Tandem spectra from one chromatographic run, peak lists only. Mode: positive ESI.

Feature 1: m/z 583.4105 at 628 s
95.0338	258
108.0414	152
179.1277	281
193.1440	150
211.1176	183
223.1421	461
226.2527	396
237.1570	249
238.2533	171
272.2586	351
284.2591	271
296.1944	960
310.2111	999
311.2138	162

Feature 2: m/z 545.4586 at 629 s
86.0596	37
114.0911	21
157.1458	117
226.2527	999
227.2119	65
227.2563	156
244.2144	395
245.2175	51
272.2582	945
273.2618	159

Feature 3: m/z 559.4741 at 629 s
73.0519	31
86.0600	50
157.1457	66
171.1615	78
226.2529	999
227.2563	166
238.2525	32
241.2278	71
244.2154	32
258.2300	461
259.2332	59
272.2583	920
273.2616	151
284.2592	51

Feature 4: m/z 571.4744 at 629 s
179.1276	81
223.1427	135
226.2526	999
227.2561	156
238.2531	406
258.2302	266
268.2155	224
270.2301	380
272.2583	935
273.2615	129
284.2583	648
285.2621	103
296.1947	400
297.1979	130

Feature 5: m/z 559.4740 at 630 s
73.0519	26
86.0599	47
128.1065	25
157.1456	67
171.1615	83
226.2525	999
227.2560	155
241.2267	66
244.2144	24
258.2298	443
259.2334	67
272.2580	947
273.2617	162
284.2581	28

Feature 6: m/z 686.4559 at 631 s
107.0850	49
119.0851	999
120.0886	85
129.0544	40
133.0643	21
135.0799	296
136.0834	24
226.2528	293
227.2559	41
272.2584	148
273.2609	24
281.1383	73
415.2109	339
416.2148	88

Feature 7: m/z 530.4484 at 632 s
226.2525	999
227.2562	158
259.2006	32
272.2583	893
273.2614	137
274.2630	21

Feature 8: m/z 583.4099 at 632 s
95.0338	234
108.0416	156
122.0571	147
179.1274	315
193.1430	133
211.1187	195
223.1413	483
226.2532	515
237.1568	240
272.2585	453
296.1944	999
297.1982	137
310.2099	957
311.2123	160

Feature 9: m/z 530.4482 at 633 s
226.2528	999
227.2560	146
259.2006	29
272.2581	680
273.2615	107

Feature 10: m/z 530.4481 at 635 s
119.0854	66
226.2527	999
227.2561	156
259.2028	34
272.2580	887
273.2620	136

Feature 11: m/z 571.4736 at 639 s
86.0594	53
112.0747	49
179.1268	64
183.1610	134
223.1404	77
226.2523	999
227.2554	174
253.2271	117
270.2292	633
271.2350	166
272.2573	933
273.2608	159
296.1938	242
297.1963	65

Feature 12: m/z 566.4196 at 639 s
95.0333	68
108.0415	76
110.0569	46
122.0572	55
179.1281	221
211.1171	159
223.1414	279
226.2523	159
266.1963	97
272.2576	143
293.2191	711
294.2229	215
296.1937	999
297.1967	122

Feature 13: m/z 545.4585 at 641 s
86.0594	45
99.0914	95
100.0753	30
157.1453	135
226.2520	999
227.2113	69
227.2554	154
244.2134	464
245.2168	57
253.2258	32
254.2333	44
271.2372	117
272.2571	849
273.2606	144

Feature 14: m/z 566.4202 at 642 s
95.0340	77
108.0425	93
122.0560	48
179.1266	186
211.1175	158
223.1408	254
224.1440	42
226.2526	153
266.1962	83
272.2576	124
293.2188	752
294.2221	227
296.1935	999
297.1974	101

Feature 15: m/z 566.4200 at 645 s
95.0337	98
108.0418	84
122.0564	51
179.1277	204
211.1165	109
223.1412	244
226.2523	45
266.1968	98
272.2588	59
293.2185	999
294.2211	269
295.2245	50
296.1938	936
297.1957	127

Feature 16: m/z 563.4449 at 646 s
106.0255	26
157.1458	49
223.1416	28
226.2528	62
244.2134	105
245.2164	24
249.1565	24
258.2285	120
259.2340	37
272.2574	40
293.2193	999
294.2224	145
296.1947	67
322.2091	59

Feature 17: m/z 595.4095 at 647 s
106.0256	299
134.0569	104
179.1277	126
205.1428	113
211.1172	89
223.1411	225
237.1328	142
249.1573	346
270.2303	151
292.2121	80
296.1938	685
297.1989	92
322.2098	999
323.2133	191

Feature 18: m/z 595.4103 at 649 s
106.0255	279
179.1275	167
183.1609	117
205.1435	137
211.1169	116
223.1414	237
237.1338	147
249.1565	432
253.2276	94
270.2299	525
296.1941	633
297.1976	94
322.2096	999
323.2130	214

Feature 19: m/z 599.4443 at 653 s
73.0516	35
84.0440	156
98.0594	37
112.0750	53
183.1615	281
184.1645	29
215.1510	96
227.1742	34
253.2276	127
254.2295	28
270.2299	999
271.2328	173
300.2279	52
570.3318	29

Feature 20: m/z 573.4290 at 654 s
73.0517	46
84.0441	166
86.0598	45
112.0750	65
157.1460	129
183.1613	276
215.1522	86
227.2112	52
244.2142	378
245.2171	49
253.2278	135
270.2301	999
271.2333	169
272.2567	46

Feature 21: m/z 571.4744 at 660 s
84.0439	93
157.1466	131
179.1289	74
183.1624	85
223.1424	118
244.2148	380
252.2689	894
253.2719	136
270.2305	313
272.2522	104
296.1944	302
297.1982	82
298.2744	999
299.2783	185

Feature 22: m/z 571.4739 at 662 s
157.1458	135
179.1277	43
223.1428	64
226.2536	37
227.2111	72
244.2146	320
252.2685	862
253.2719	146
270.2306	98
272.2478	71
296.1949	188
297.1972	49
298.2742	999
299.2780	190

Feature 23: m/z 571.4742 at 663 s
86.0600	46
157.1457	115
179.1271	42
223.1417	66
227.2119	59
244.2146	314
252.2686	914
253.2725	162
270.2303	53
272.2511	48
296.1948	140
297.1974	42
298.2743	999
299.2776	193

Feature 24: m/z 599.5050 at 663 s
171.1614	79
179.1283	44
183.1617	45
223.1417	42
252.2685	882
253.2722	174
255.2428	69
270.2302	153
272.2458	304
273.2489	42
296.1951	122
298.2744	999
299.2773	213
324.2256	110

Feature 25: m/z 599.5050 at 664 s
73.0521	34
86.0599	33
142.1222	40
185.1773	83
252.2688	783
253.2722	148
255.2436	60
270.2303	49
272.2462	350
273.2496	42
296.1947	63
298.2743	999
299.2778	214
324.2264	57

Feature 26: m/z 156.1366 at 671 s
72.0814	55
97.1018	67
98.0588	39
100.0763	187
156.1384	999

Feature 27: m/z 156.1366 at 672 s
72.0807	50
100.0761	167
156.1382	999

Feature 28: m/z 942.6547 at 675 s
300.1116	75
340.1912	404
341.1946	60
358.2019	294
376.2123	62
412.2365	82
425.2449	87
568.3755	304
569.3790	98
611.4305	221
612.4327	61
641.4274	999
642.4308	351
643.4351	73

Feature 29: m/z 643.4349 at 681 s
95.0340	97
166.0859	72
207.1594	185
239.1495	128
251.1734	273
294.2284	88
324.2263	903
325.2298	175
325.3223	66
340.1964	112
342.2046	999
343.2076	228
343.3335	111
358.2020	84

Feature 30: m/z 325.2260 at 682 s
95.0340	360
108.0421	213
110.0576	92
122.0575	198
178.1196	119
207.1594	999
208.1638	146
222.1470	79
239.1492	813
240.1530	106
251.1734	953
252.1773	127
294.2283	415
325.2285	142

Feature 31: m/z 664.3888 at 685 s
149.9977	320
218.0606	249
234.0915	491
246.0912	500
248.1068	428
291.1139	247
302.1541	999
304.1532	327
333.1606	693
334.1664	231
335.1596	251
604.3979	587
606.3969	243
634.3961	373

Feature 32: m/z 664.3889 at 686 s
149.9974	277
159.9931	230
234.0915	477
246.0915	461
248.1059	405
291.1135	264
302.1546	999
304.1530	352
333.1601	764
334.1658	220
335.1597	260
604.3999	568
606.3976	252
634.3973	402

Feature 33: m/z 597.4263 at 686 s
95.0338	210
108.0419	156
122.0579	110
179.1281	269
207.1600	172
211.1190	170
223.1423	296
239.1491	153
251.1735	411
266.1969	104
296.1955	999
297.1979	138
324.2263	998
325.2296	167

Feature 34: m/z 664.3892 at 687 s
149.9975	315
159.9931	256
218.0604	233
222.0422	228
234.0914	521
246.0918	546
248.1072	413
291.1134	325
302.1546	999
304.1531	358
333.1607	770
335.1601	255
604.3991	468
634.3975	280

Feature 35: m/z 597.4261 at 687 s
95.0342	277
108.0420	135
122.0575	118
179.1277	192
207.1595	262
211.1192	189
223.1420	306
239.1501	180
251.1735	390
266.1956	91
296.1945	999
297.1981	121
324.2265	998
325.2310	176

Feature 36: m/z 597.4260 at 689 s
95.0339	279
108.0417	179
122.0566	96
179.1284	233
207.1591	209
211.1182	162
223.1425	359
239.1499	191
251.1736	403
272.2474	101
296.1948	999
297.1985	115
324.2267	937
325.2302	145

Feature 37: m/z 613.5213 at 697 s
73.0516	26
86.0599	26
95.0851	27
109.1005	22
142.1221	41
185.1768	113
255.2427	63
266.2837	758
267.2869	143
272.2455	375
273.2491	62
302.2429	20
312.2893	999
313.2926	191

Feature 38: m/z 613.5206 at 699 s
73.0516	26
86.0596	30
95.0852	27
109.1005	22
142.1224	39
185.1769	122
255.2423	59
266.2835	825
267.2870	145
272.2451	384
273.2482	57
302.2431	21
312.2888	999
313.2921	197

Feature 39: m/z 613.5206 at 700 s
73.0516	23
86.0594	26
95.0849	26
109.1004	25
142.1219	41
185.1766	110
255.2420	59
266.2833	737
267.2867	135
272.2450	366
273.2483	60
302.2430	21
312.2886	999
313.2919	197

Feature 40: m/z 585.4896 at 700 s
86.0601	33
95.0848	34
109.1006	28
114.0908	24
157.1453	144
189.1351	22
227.2114	66
244.2139	366
245.2172	49
266.2835	792
267.2871	151
312.2891	999
313.2924	229
314.2962	21

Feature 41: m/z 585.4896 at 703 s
83.0852	29
86.0593	37
95.0848	37
97.1004	28
109.1005	33
157.1451	155
189.1356	24
227.2121	61
244.2131	339
245.2176	46
266.2831	950
267.2867	207
312.2883	999
313.2912	207

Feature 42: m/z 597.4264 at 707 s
95.0341	227
108.0421	133
179.1275	244
207.1590	155
211.1174	138
223.1411	316
239.1489	151
251.1733	359
258.2302	238
266.2842	590
294.2211	160
296.1947	999
312.2899	611
324.2260	918

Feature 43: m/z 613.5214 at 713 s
73.0519	55
86.0596	44
142.1226	78
185.1775	187
255.2434	96
266.2844	840
267.2875	176
272.2455	543
273.2488	67
286.2619	112
296.1946	51
312.2898	999
313.2925	191
338.2415	44

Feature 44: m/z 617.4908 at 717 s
73.0517	145
86.0600	153
100.0749	87
102.0909	61
142.1219	181
185.1767	594
186.1801	74
229.1905	67
255.2423	128
269.2583	156
272.2448	800
273.2480	137
286.2607	999
287.2639	195

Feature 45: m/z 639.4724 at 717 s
95.0335	324
108.0413	141
122.0569	121
164.1042	62
178.1193	74
207.1585	432
239.1483	321
251.1724	824
252.1759	103
294.2281	89
324.2255	941
325.2278	165
338.2399	999
339.2438	169

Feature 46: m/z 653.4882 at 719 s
95.0337	144
108.0417	84
122.0568	50
164.1030	38
178.1193	47
207.1586	199
239.1479	156
251.1721	373
252.1768	47
265.1870	33
308.2432	79
338.2409	999
339.2442	200
341.3531	38

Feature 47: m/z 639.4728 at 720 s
95.0336	198
108.0414	122
122.0570	79
178.1197	85
207.1586	340
239.1490	244
251.1726	636
252.1760	93
265.1876	66
294.2268	67
324.2253	882
325.2288	157
338.2408	999
339.2436	185

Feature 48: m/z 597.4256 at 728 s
95.0338	296
108.0416	186
122.0575	137
179.1277	199
207.1593	203
211.1180	171
223.1413	345
239.1485	176
251.1729	342
266.1963	141
296.1948	999
297.1979	145
324.2259	906
325.2293	134

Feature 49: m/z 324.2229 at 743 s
95.0338	387
108.0419	273
110.0574	109
122.0571	245
150.0902	96
178.1197	135
207.1593	967
208.1626	155
222.1456	87
239.1494	679
251.1729	999
252.1753	134
294.2271	390
324.2257	698

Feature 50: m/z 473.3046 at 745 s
415.3034	152
473.3080	999

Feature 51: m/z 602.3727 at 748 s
95.0340	55
142.1220	36
185.1771	105
207.1595	89
239.1487	63
251.1731	178
255.2430	59
272.2458	371
273.2502	45
294.2278	35
301.1410	999
302.1446	168
324.2254	465
325.2211	167

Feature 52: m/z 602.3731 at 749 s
95.0337	70
108.0418	32
142.1224	45
185.1770	107
207.1596	84
239.1499	63
251.1733	169
255.2430	54
272.2462	390
273.2487	43
301.1409	999
302.1446	177
324.2258	462
325.2172	214

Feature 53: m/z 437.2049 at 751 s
149.0226	131
186.0068	125
195.0124	216
204.9800	221
217.0529	122
222.9911	149
235.0642	153
261.0424	355
279.0535	300
279.1055	203
297.0642	278
298.1319	367
307.1379	708
437.2078	999

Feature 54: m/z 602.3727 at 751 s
86.0597	40
95.0336	57
142.1215	42
185.1775	137
207.1591	82
239.1484	70
251.1735	140
255.2431	78
272.2459	443
294.2275	43
301.1409	999
302.1444	155
324.2260	425
325.2173	194

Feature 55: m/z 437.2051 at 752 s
177.0018	119
186.0068	128
195.0123	215
204.9802	189
217.0523	141
222.9910	156
235.0633	150
261.0428	397
279.0533	293
279.1052	219
297.0642	245
298.1314	361
307.1373	780
437.2071	999

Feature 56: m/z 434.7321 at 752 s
149.0232	345
186.0072	197
195.0118	328
204.9796	267
217.0523	235
222.9903	222
251.0753	206
253.0743	211
261.0426	438
279.0538	374
279.1066	296
297.0637	466
298.1316	524
307.1369	999

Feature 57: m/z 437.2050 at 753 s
177.0011	168
186.0063	183
195.0115	297
204.9801	286
217.0527	207
222.9904	245
235.0641	220
261.0424	516
279.0533	415
279.1047	228
297.0638	305
298.1310	322
307.1367	763
437.2065	999

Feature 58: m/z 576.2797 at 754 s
149.0228	47
223.0435	26
242.0695	22
244.2137	24
251.0746	38
272.2451	25
279.1057	27
279.1581	32
301.1398	999
302.1434	103
307.1370	30
437.2071	170
437.7082	97
438.2091	33

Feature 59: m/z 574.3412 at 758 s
149.0229	233
157.1457	79
179.1273	88
185.1769	79
205.0857	72
211.1181	80
223.1418	175
244.2138	291
272.2458	319
279.1584	89
296.1941	440
301.1410	999
302.1440	146
437.2090	73

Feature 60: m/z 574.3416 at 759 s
86.0595	62
149.0231	154
157.1447	91
179.1280	83
185.1773	82
211.1171	69
223.1422	142
244.2140	334
266.1962	67
272.2457	292
296.1947	454
297.1978	58
301.1406	999
302.1439	175

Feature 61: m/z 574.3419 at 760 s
86.0597	93
95.0335	81
157.1460	173
179.1283	75
185.1776	146
211.1179	92
223.1415	197
244.2142	392
255.2433	70
272.2461	331
296.1944	478
297.1982	79
301.1410	999
302.1438	180

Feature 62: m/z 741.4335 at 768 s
683.4350	20
741.4384	999

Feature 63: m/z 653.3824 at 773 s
95.0335	11
115.0861	14
207.1589	10
251.1731	20
272.2449	23
279.2027	13
324.2245	36
352.2574	39
375.2507	102
376.2530	28
595.3801	44
596.3825	13
651.5644	11
653.3853	999

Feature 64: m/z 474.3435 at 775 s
108.0857	105
117.0904	999
146.1103	128
175.1332	670
204.1531	128
233.1739	337

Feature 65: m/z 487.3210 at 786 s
212.2006	80
289.1257	53
429.3183	148
487.3231	999

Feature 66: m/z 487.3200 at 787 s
212.2004	64
289.1263	40
429.3203	129
487.3246	999

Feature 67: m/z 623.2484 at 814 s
95.0341	122
207.1596	162
239.0462	154
239.1474	118
251.1719	360
294.2291	92
321.2383	357
324.2250	999
325.2272	111
337.0232	122
511.1254	175
567.1910	222
568.1933	90
623.2514	477

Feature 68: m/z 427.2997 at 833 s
114.0915	29
212.2009	48
265.1832	42
283.1948	36
292.2148	36
293.1776	38
301.2207	56
311.1889	48
425.2148	223
425.3742	43
427.3026	999

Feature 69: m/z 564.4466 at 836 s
86.0964	38
212.2016	76
237.1170	39
265.1831	60
283.1947	109
293.1788	48
295.2243	223
301.2048	68
311.1892	133
329.2009	106
347.2124	82
428.3329	999
428.8336	542
429.3362	180

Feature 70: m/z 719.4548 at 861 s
212.2008	225
316.1812	541
317.1847	82
330.1955	82
334.1925	202
348.2048	60
360.1819	159
403.2508	49
416.2571	49
434.2679	51
446.2557	999
447.2577	242
571.3748	559
572.3782	146

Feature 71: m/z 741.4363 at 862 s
106.0622	31
168.0569	41
212.2014	57
283.1201	52
338.1631	346
339.1654	45
356.1730	614
357.1779	90
395.1843	62
424.2353	32
486.2495	53
555.3040	36
668.3871	39
741.4410	999

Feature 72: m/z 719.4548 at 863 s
212.2008	174
316.1810	488
317.1836	71
330.1958	71
334.1913	164
348.2067	42
360.1823	125
403.2503	45
416.2568	48
434.2676	40
446.2553	999
447.2584	206
571.3756	473
572.3785	148

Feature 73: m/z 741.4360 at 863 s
106.0625	43
212.2011	79
283.1220	54
338.1627	410
339.1674	60
356.1739	713
357.1761	109
395.1839	59
413.1960	46
424.2369	40
486.2493	65
555.3027	51
668.3905	61
741.4403	999

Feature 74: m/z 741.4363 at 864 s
212.2002	82
283.1214	51
338.1632	406
339.1662	60
356.1739	701
357.1768	96
395.1842	56
413.1952	42
424.2359	43
468.2375	42
486.2482	55
555.3047	38
668.3876	45
741.4410	999

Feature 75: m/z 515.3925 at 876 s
95.0854	57
112.0280	289
131.0015	126
223.0482	239
231.1428	295
240.1485	63
295.1943	164
313.2071	109
331.2162	77
350.2571	999
350.7591	353
351.2607	98
387.2419	175
515.3945	409

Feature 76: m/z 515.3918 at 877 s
95.0863	70
112.0278	252
131.0013	169
223.0490	199
231.1428	408
240.1481	64
295.1938	152
313.2061	103
331.2145	99
350.2572	999
350.7587	401
351.2605	109
387.2422	166
515.3953	431

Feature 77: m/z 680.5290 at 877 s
231.1427	120
350.2576	642
350.7595	273
351.2610	79
353.2659	999
354.2699	177
387.2415	30
515.3952	313
515.8970	186
516.3974	70

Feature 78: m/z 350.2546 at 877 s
95.0854	62
98.9832	88
112.0277	126
112.9905	41
131.0014	339
149.0119	73
223.0477	60
231.1437	113
239.2371	78
295.1938	208
313.2058	153
313.2741	67
331.2168	133
350.2570	999

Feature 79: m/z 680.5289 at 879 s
231.1423	117
350.2569	656
350.7586	274
351.2601	70
353.2650	999
354.2685	174
387.2401	27
515.3942	296
515.8956	194
516.3972	70

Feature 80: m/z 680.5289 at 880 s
231.1421	116
350.2568	637
350.7588	264
351.2603	71
353.2651	999
354.2684	179
387.2404	27
515.3945	297
515.8964	187
516.3979	69

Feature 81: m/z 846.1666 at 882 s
350.2574	999
350.7590	422
351.2607	102
351.7615	27
352.2559	27
359.2618	33
515.3948	396
515.8974	250
516.3979	90
516.8990	25
680.5324	28
681.0335	23

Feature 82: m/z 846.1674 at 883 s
350.2578	999
350.7595	429
351.2606	113
352.2557	23
359.2630	38
515.3954	406
515.8974	272
516.3996	92
516.8986	27
680.5335	25
681.0362	22

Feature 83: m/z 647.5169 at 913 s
115.0874	58
323.2218	50
335.2559	999
336.2600	248

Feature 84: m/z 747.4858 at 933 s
212.2007	151
240.2318	205
316.1809	561
334.1919	170
344.2123	448
360.1827	131
362.2223	168
388.2149	125
446.2552	999
447.2577	192
474.2863	894
475.2896	221
599.4062	959
600.4095	300

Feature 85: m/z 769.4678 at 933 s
168.0577	32
240.2313	37
338.1623	242
339.1684	37
356.1735	397
357.1774	57
366.1943	193
384.2050	340
385.2073	47
423.2146	33
514.2788	32
555.3046	33
696.4218	56
769.4716	999

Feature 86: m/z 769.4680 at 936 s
168.0580	27
212.2010	37
240.2325	37
338.1635	217
339.1663	38
356.1745	353
357.1767	52
366.1948	184
384.2050	336
385.2072	68
395.1847	33
555.3088	34
696.4208	58
769.4728	999

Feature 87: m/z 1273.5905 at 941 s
581.2430	152
582.2461	42
637.3052	999
638.3088	347
639.3120	64
1273.6003	442

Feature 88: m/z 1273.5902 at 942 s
581.2429	145
582.2471	43
637.3056	999
638.3091	345
639.3117	70
1273.6011	355

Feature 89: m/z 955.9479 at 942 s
286.2621	34
525.1800	29
581.2431	310
582.2468	102
637.3051	999
638.3087	368
639.3126	77

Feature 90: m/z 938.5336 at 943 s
73.0519	57
142.1227	70
185.1771	407
186.1810	45
229.1905	39
240.2320	40
242.2112	34
255.2432	195
272.2457	999
273.2490	174
302.2438	165
581.2435	49
637.3062	73
938.5419	45

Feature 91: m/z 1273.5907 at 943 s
581.2429	138
582.2466	41
637.3057	999
638.3091	337
639.3120	66
1273.5999	329

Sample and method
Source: Burkholderia
MS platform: impact
Medium: LB
Genotype: wild type
Time: 48 h
Extract: ethyl acetate
Strain: Burkholderia cenocepacia K56-2
Study: Burkholderia trimethoprim LB
Tags: Burkholderia, Trimethoprim
